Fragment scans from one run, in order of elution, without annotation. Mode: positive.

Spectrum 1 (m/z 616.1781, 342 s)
strong (>30%): 540.0021 557.1608 558.0103 616.1766
medium (5-30%): 181.0824 239.0916 289.9439 351.9737 393.9728 455.9894 475.9953 477.9967

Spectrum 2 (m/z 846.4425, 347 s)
strong (>30%): 437.1941
medium (5-30%): 119.0860 135.0807 415.2117 438.1982
weak (<5%): 281.1387 416.2148

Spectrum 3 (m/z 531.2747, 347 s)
strong (>30%): 119.0863
medium (5-30%): 120.0900 133.0658 263.1273 437.1949
weak (<5%): 135.0811

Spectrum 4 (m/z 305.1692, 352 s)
strong (>30%): 164.0406 165.0482 305.1665
medium (5-30%): 163.0308 166.0507
weak (<5%): 131.0633 144.9833

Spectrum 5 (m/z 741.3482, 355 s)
strong (>30%): 437.1915 438.1968
medium (5-30%): 325.1686 329.1543 439.2012
weak (<5%): 119.0860 327.1425

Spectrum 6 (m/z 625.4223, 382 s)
strong (>30%): 622.0284
medium (5-30%): 477.9894 540.0061 623.0306
weak (<5%): 393.9707 475.9940 558.0175

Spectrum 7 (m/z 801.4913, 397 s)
strong (>30%): 801.4940
weak (<5%): 801.3112 801.3841

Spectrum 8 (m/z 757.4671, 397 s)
strong (>30%): 757.4673
weak (<5%): 80.9473 133.0894 137.0548 197.0800 467.2523

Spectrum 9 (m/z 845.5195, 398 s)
strong (>30%): 845.5202
weak (<5%): 133.0856 233.1848

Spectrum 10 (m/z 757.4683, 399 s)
strong (>30%): 757.4670
weak (<5%): 757.2623

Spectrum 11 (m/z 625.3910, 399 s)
strong (>30%): 622.0268 625.3900
medium (5-30%): 477.9876 540.0036 623.0297
weak (<5%): 558.0155

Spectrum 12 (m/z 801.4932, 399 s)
strong (>30%): 801.4940
weak (<5%): 133.0873 382.2030 383.1992

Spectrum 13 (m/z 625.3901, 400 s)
strong (>30%): 622.0262 625.3900
medium (5-30%): 477.9875 540.0045 558.0166 623.0294
weak (<5%): 393.9690 455.9859 475.9914

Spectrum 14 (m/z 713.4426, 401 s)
strong (>30%): 713.4427
weak (<5%): 710.4391

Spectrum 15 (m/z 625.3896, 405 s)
strong (>30%): 622.0256
medium (5-30%): 540.0043 623.0292
weak (<5%): 393.9671 477.9870 558.0139 625.3875

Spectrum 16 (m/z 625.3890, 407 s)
strong (>30%): 622.0263
medium (5-30%): 477.9877 540.0045 623.0295
weak (<5%): 475.9923 558.0154 625.3887

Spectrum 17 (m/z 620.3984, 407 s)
strong (>30%): 477.9874 540.0038 558.0139
medium (5-30%): 125.9916 269.9362 289.9431 331.9503 333.9463 351.9583 353.9549 393.9695 413.9755 415.9709 455.9851 457.9832 475.9908 541.0074
weak (<5%): 274.9294 287.9470 290.0025 290.9269 291.9378 309.9506 352.9456 371.9704 373.9657 391.9719 395.9661 416.9564 478.9872 559.0164

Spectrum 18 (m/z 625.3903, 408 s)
strong (>30%): 622.0254
medium (5-30%): 540.0030 623.0282
weak (<5%): 477.9885 558.0135 625.3878

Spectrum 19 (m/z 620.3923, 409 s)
strong (>30%): 477.9871 540.0046
medium (5-30%): 289.9446 331.9510 351.9615 393.9702 395.9658 413.9783 415.9713 455.9866 475.9928 541.0061 558.0145 620.3882
weak (<5%): 125.9927 269.9368 287.9480 290.9276 333.9493 352.9398 353.9544 373.9665 457.9785 478.9803 559.0190

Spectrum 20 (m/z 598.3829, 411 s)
strong (>30%): 598.3773
medium (5-30%): 89.0600 133.0848 237.1095 321.2398 351.1859
weak (<5%): 87.0461 147.0803 163.0683 179.0656 195.0970 197.0789 301.1422 307.1449 577.3550

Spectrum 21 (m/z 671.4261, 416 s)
strong (>30%): 671.4225
medium (5-30%): 89.0603 101.0579 133.0864 669.3985
weak (<5%): 389.2253

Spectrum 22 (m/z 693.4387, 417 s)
strong (>30%): 693.4380
medium (5-30%): 133.0851 197.0708 690.1004 690.4283 690.7660 691.4193
weak (<5%): 89.0590 217.0422 415.1861 672.9125

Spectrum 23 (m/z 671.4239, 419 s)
strong (>30%): 671.4216
medium (5-30%): 89.0577 123.0415 193.0839 243.0917 255.1119 650.4013
weak (<5%): 104.0771 137.0554 151.0726 175.0263 195.0981 209.0783 669.4174

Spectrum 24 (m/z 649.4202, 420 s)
strong (>30%): 133.0780 401.2368 626.0583 631.3674 646.0632 646.4072 647.0690

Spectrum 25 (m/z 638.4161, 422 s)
strong (>30%): 129.0946 191.1314 211.0946 221.1182 233.1198 293.1419 635.4024

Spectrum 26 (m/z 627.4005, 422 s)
strong (>30%): 624.0283 627.3973
medium (5-30%): 123.0814 133.0849 625.0332
weak (<5%): 223.1351 237.1051 251.1213 255.1192 293.1327 325.1598 351.1721 479.9958 625.3317

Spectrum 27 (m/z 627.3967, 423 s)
strong (>30%): 624.0273 627.3945
medium (5-30%): 89.0622 477.9923 542.0092 625.0264
weak (<5%): 133.0846 147.0976 209.0801 237.1144 253.1024 325.1642 327.1443 341.1553 560.0240 624.3848

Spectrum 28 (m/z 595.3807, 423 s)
strong (>30%): 595.3760
weak (<5%): 87.0791 121.0609 129.0888 133.0838 147.0978 207.0989 295.1097 485.2869

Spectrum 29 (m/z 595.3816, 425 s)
strong (>30%): 595.3763
medium (5-30%): 89.0612 293.1401
weak (<5%): 101.0571 195.0955

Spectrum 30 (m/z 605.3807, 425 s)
strong (>30%): 605.3850
medium (5-30%): 133.0852 147.1012 295.1570 602.3784 602.8672 603.3860
weak (<5%): 137.0582 267.1093 349.2019

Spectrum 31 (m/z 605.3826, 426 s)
strong (>30%): 605.3873
medium (5-30%): 123.0394 133.0850 602.3723 602.7125
weak (<5%): 89.0588 147.0439 173.1221

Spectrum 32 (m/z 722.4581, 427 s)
strong (>30%): 722.4545
medium (5-30%): 133.0850
weak (<5%): 89.0590 123.0422 129.0925 143.1053 701.4292

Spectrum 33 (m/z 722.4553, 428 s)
strong (>30%): 722.4512
medium (5-30%): 89.0592 129.0939 137.0588 147.0999 249.1111 441.2261 719.4662
weak (<5%): 87.0458

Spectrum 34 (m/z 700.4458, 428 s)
strong (>30%): 700.4417
medium (5-30%): 87.0435 89.0610 133.0835 345.2351 697.4406
weak (<5%): 129.0940 237.1113 311.1490 385.1757 644.0050 697.3825 698.4560

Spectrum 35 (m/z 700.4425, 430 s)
strong (>30%): 700.4413
medium (5-30%): 133.0849 339.1406 343.2190
weak (<5%): 89.0609 123.0435 129.0887 163.0766 181.0817 235.1291 698.4474

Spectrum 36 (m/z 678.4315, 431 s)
strong (>30%): 678.4277
weak (<5%): 89.0596 123.0436 133.0863 253.1354 343.2194 657.4041 675.4199

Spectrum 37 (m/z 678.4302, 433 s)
strong (>30%): 678.4300
medium (5-30%): 675.0774
weak (<5%): 85.0649 133.0844 143.1067 209.0762 675.4269 676.2689

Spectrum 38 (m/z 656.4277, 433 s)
strong (>30%): 89.0577 103.0705 133.0870 195.0954 209.0802 279.1129 400.2424 653.4063 654.4443

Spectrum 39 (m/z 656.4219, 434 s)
strong (>30%): 656.4168
medium (5-30%): 89.0591 123.0404 133.0854 653.4117
weak (<5%): 109.0997 147.1042 311.1450 327.1401 631.3879 654.4220

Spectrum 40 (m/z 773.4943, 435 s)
strong (>30%): 773.4857
medium (5-30%): 283.1174 427.2430
weak (<5%): 197.0774

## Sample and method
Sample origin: Diceros bicornis
Instrument: maXis
Preparation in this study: Serum extracted with methanol; C18 reversed-phase UHPLC on Bruker maXis Q-TOF, positive mode LC-MS/MS.
Sample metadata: treatment: undigested; extract: methanol; material: serum
Dataset: SD Zoo - Rhino serum - 2020
